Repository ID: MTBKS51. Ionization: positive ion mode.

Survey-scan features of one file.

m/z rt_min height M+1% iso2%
688.509 16.57 5.8e1 - -
369.315 16.57 5.1e1 - -
423.353 16.58 1.3e2 - -
535.466 16.58 1.2e2 - -
508.464 16.58 9.9e1 - -
650.643 16.58 9.9e1 - -
520.464 16.58 9.9e1 - -
597.493 16.58 9.8e1 - -
644.486 16.58 6.8e1 - -
690.677 16.58 5.4e1 - -
501.398 16.59 1.3e2 - -
559.462 16.59 1.3e2 - -
699.589 16.59 8.1e1 - -
393.306 16.59 8.0e1 - -
419.328 16.59 6.6e1 - -
630.473 16.59 5.5e1 - -
371.275 16.59 5.4e1 - -
715.567 16.59 4.9e1 - -
587.482 16.60 1.2e2 - -
622.621 16.60 1.2e2 - -
611.487 16.60 9.6e1 - -
640.543 16.60 9.1e1 - -
641.527 16.60 8.7e1 - -
653.539 16.60 8.4e1 - -
677.466 16.60 6.3e1 - -
511.499 16.60 5.6e1 - -
382.329 16.60 5.6e1 - -
402.287 16.60 4.8e1 - -
679.445 16.60 4.3e1 - -
484.487 16.60 4.1e1 - -
834.240 16.60 3.1e1 - -
648.624 16.61 1.1e2 - -
560.493 16.61 1.1e2 - -
507.447 16.61 1.0e2 - -
517.442 16.61 8.0e1 - -
540.547 16.61 7.5e1 - -
669.570 16.61 6.9e1 - -
635.426 16.61 5.5e1 - -
662.484 16.61 4.6e1 - -
718.720 16.61 3.8e1 - -
479.422 16.62 1.2e2 - -
670.561 16.62 1.1e2 - -
632.608 16.62 1.1e2 - -
481.436 16.62 8.4e1 - -
660.643 16.62 7.0e1 - -
618.465 16.62 5.8e1 - -
630.568 16.62 1.2e2 - -
478.418 16.62 1.1e2 - -
636.631 16.62 1.1e2 - -
625.519 16.62 1.1e2 - -
476.406 16.62 8.7e1 - -
688.642 16.62 7.6e1 - -
403.300 16.62 5.7e1 - -
341.281 16.62 3.4e1 - -
561.465 16.63 1.4e2 - -
513.416 16.63 1.2e2 - -
583.474 16.63 8.6e1 - -
467.408 16.64 1.4e2 - -
593.569 16.64 1.0e2 - -
519.444 16.64 9.9e1 - -
521.454 16.64 9.7e1 - -
520.473 16.64 9.2e1 - -
408.357 16.64 7.6e1 - -
654.561 16.64 7.1e1 - -
747.564 16.64 6.3e1 - -
409.352 16.64 6.3e1 - -
345.242 16.64 5.1e1 - -
322.290 16.64 3.5e1 - -
601.486 16.65 1.2e2 - -
585.490 16.65 1.1e2 - -
453.408 16.65 1.1e2 - -
533.462 16.65 1.0e2 - -
518.447 16.65 9.6e1 - -
457.349 16.65 8.7e1 - -
655.539 16.65 8.5e1 - -
607.590 16.65 8.2e1 - -
488.395 16.65 8.2e1 - -
672.621 16.65 7.8e1 - -
446.336 16.65 7.2e1 - -
649.629 16.65 6.6e1 - -
663.476 16.65 6.4e1 - -
730.583 16.65 5.7e1 - -
444.347 16.65 5.4e1 - -
674.512 16.65 5.2e1 - -
682.627 16.65 5.2e1 - -
413.382 16.65 4.0e1 - -
352.304 16.65 3.8e1 - -
418.325 16.65 3.1e1 - -
603.523 16.66 1.3e2 - -
493.428 16.66 1.2e2 - -
515.420 16.66 1.1e2 - -
582.483 16.66 1.0e2 - -
627.521 16.66 1.0e2 - -
563.447 16.66 9.0e1 - -
624.639 16.66 8.3e1 - -
676.659 16.66 7.9e1 - -
102.090 16.66 5.8e1 - -
413.375 16.66 4.8e1 - -
530.431 16.67 1.2e2 - -
554.560 16.67 1.1e2 - -
